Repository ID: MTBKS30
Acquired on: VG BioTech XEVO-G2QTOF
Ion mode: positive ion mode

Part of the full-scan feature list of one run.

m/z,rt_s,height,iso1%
140.995,616,3.8e2,-
141.984,617,3.8e2,-
223.988,617,4.5e2,-
283.264,617,7.2e2,19
163.038,617,5.2e2,-
91.503,617,3.7e2,-
131.532,618,4.5e2,-
223.986,621,3.7e2,-
283.263,622,9.9e2,-
223.989,622,5.2e2,-
90.506,625,6.9e2,-
184.986,625,1.0e3,-
140.995,625,3.9e2,-
141.983,625,3.7e2,-
223.991,626,5.0e2,-
173.132,627,6.3e2,-
90.504,628,6.0e2,-
301.216,628,5.2e2,-
112.518,628,5.7e2,-
255.209,628,4.5e2,-
163.039,628,4.6e2,-
255.212,628,3.9e2,-
186.979,629,4.4e2,-
113.017,630,4.3e2,-
301.215,630,4.6e2,-
139.990,630,5.6e2,-
90.506,630,6.6e2,-
223.989,630,6.0e2,-
186.980,631,3.8e2,-
141.984,632,4.1e2,-
223.988,632,4.9e2,-
283.269,633,6.3e2,-
283.261,634,8.3e2,-
223.987,634,4.3e2,-
113.017,634,4.8e2,-
90.509,635,4.0e2,-
186.980,636,3.8e2,-
90.505,637,5.1e2,-
223.989,637,6.0e2,-
283.260,638,6.6e2,-
223.987,640,5.4e2,-
111.523,642,5.8e2,-
141.982,642,3.9e2,-
139.988,643,1.0e3,-
186.980,643,4.8e2,-
112.519,643,4.5e2,-
113.017,643,4.3e2,-
141.984,644,3.7e2,-
283.257,644,4.1e2,-
111.521,645,8.2e2,-
283.268,645,4.8e2,-
284.912,645,4.1e2,-
90.506,645,7.5e2,-
184.985,645,1.1e3,-
91.504,646,3.7e2,-
283.263,647,7.2e2,-
607.251,648,5.7e2,-
607.262,649,5.8e2,-
188.958,649,4.3e2,-
255.232,650,4.5e2,27
224.162,650,4.1e2,-
263.238,650,4.9e2,-
281.250,650,7.0e2,-
224.166,650,4.7e2,-
255.237,651,3.8e2,-
297.245,651,3.7e2,-
153.129,651,4.2e2,-
255.227,651,4.6e2,-
245.226,651,6.5e2,-
224.162,651,4.6e2,-
570.598,652,7.3e2,-
264.239,652,3.9e2,-
616.407,652,5.4e2,-
570.595,652,6.5e2,-
149.025,652,5.9e2,-
249.256,653,6.5e2,-
279.231,653,4.2e2,-
223.991,653,4.1e2,-
615.400,653,8.3e2,-
591.399,653,4.3e2,-
399.250,653,3.9e2,-
634.425,653,3.8e2,-
435.288,653,8.7e2,-
221.153,653,4.1e2,-
281.247,653,9.9e2,-
600.412,653,8.3e2,-
149.022,653,6.0e2,-
547.365,653,4.9e2,-
265.255,653,4.7e2,-
635.417,653,4.6e2,-
365.248,653,3.7e2,-
465.380,653,6.9e2,-
421.354,653,7.9e2,-
153.128,654,5.5e2,-
223.989,654,4.6e2,-
617.427,654,6.9e2,-
547.356,654,4.0e2,-
599.417,654,1.1e3,-
421.344,654,3.7e2,-
297.242,654,6.2e2,-
299.256,654,4.4e2,-
702.542,654,3.8e2,-
482.410,654,8.9e2,26
421.362,654,5.0e2,-
503.346,654,4.1e2,-
422.380,654,4.2e2,-
352.317,656,9.3e2,-
279.234,656,7.3e2,-
421.352,656,6.5e2,-
249.258,656,5.9e2,-
503.327,656,5.3e2,-
417.281,656,4.1e2,-
459.309,656,6.3e2,-
249.264,656,4.9e2,-
333.298,656,4.7e2,-
354.411,656,4.3e2,-
109.101,656,4.1e2,-
436.297,656,3.7e2,-
299.205,656,5.9e2,-
655.377,656,4.8e2,-
268.083,656,4.2e2,-
417.276,656,3.8e2,-
149.024,656,9.3e2,-
598.631,656,8.9e2,-
399.250,656,5.6e2,-
672.435,656,4.3e2,-
343.231,656,6.1e2,-
347.240,656,5.3e2,-
583.432,656,4.1e2,-
422.384,657,3.9e2,-
679.434,657,3.8e2,-
233.154,657,8.7e2,-
655.387,657,4.3e2,-
649.414,657,4.3e2,-
645.428,657,4.2e2,51
627.646,657,3.8e2,-
634.419,657,1.1e3,-
662.417,657,8.6e2,52
598.400,657,6.2e2,-
318.212,657,4.2e2,-
435.301,657,4.0e2,-
645.403,657,3.9e2,-
650.412,657,3.6e2,-
583.414,657,7.9e2,39
315.195,657,7.9e2,-
299.201,657,7.2e2,-
316.202,657,5.7e2,-
665.404,657,3.9e2,-
365.243,657,8.6e2,-
635.419,657,8.1e2,-
291.195,657,6.0e2,-
316.208,657,4.7e2,-
373.252,657,4.4e2,-
221.152,657,4.3e2,-
663.413,657,4.0e2,-
347.235,657,3.7e2,-
459.307,657,7.6e2,28
597.394,657,7.5e2,-
631.409,657,5.5e2,-
570.462,657,5.4e2,39
591.389,657,5.0e2,-
395.252,657,4.9e2,-
655.371,657,4.1e2,-
438.379,657,8.1e2,-
284.264,657,7.7e2,-
614.484,657,5.1e2,-
352.322,657,4.8e2,-
282.249,657,3.9e2,-
436.302,657,3.6e2,-
182.126,658,5.2e2,-
702.547,658,4.0e2,-
383.255,658,1.1e3,-
466.408,658,5.3e2,-
415.282,658,4.7e2,33
382.248,658,5.7e2,-
136.023,658,3.8e2,-
526.431,658,7.5e2,-
297.243,658,4.5e2,-
482.405,658,9.2e2,33
299.198,658,7.1e2,-
459.317,658,5.9e2,-
354.407,658,4.5e2,-
233.159,658,3.6e2,-
318.213,658,3.6e2,-
381.248,658,9.5e2,-
279.232,658,5.4e2,-
153.128,658,5.3e2,-
598.623,658,4.5e2,-
421.349,658,8.8e2,31
146.981,658,4.2e2,-
163.111,659,1.0e3,-
391.284,659,4.3e2,34
279.159,659,3.7e2,-
149.023,659,1.0e3,-
438.372,659,6.2e2,-
415.287,659,6.1e2,-
291.196,659,4.2e2,-
503.337,659,6.7e2,-
598.632,659,6.6e2,-
279.236,659,5.8e2,-
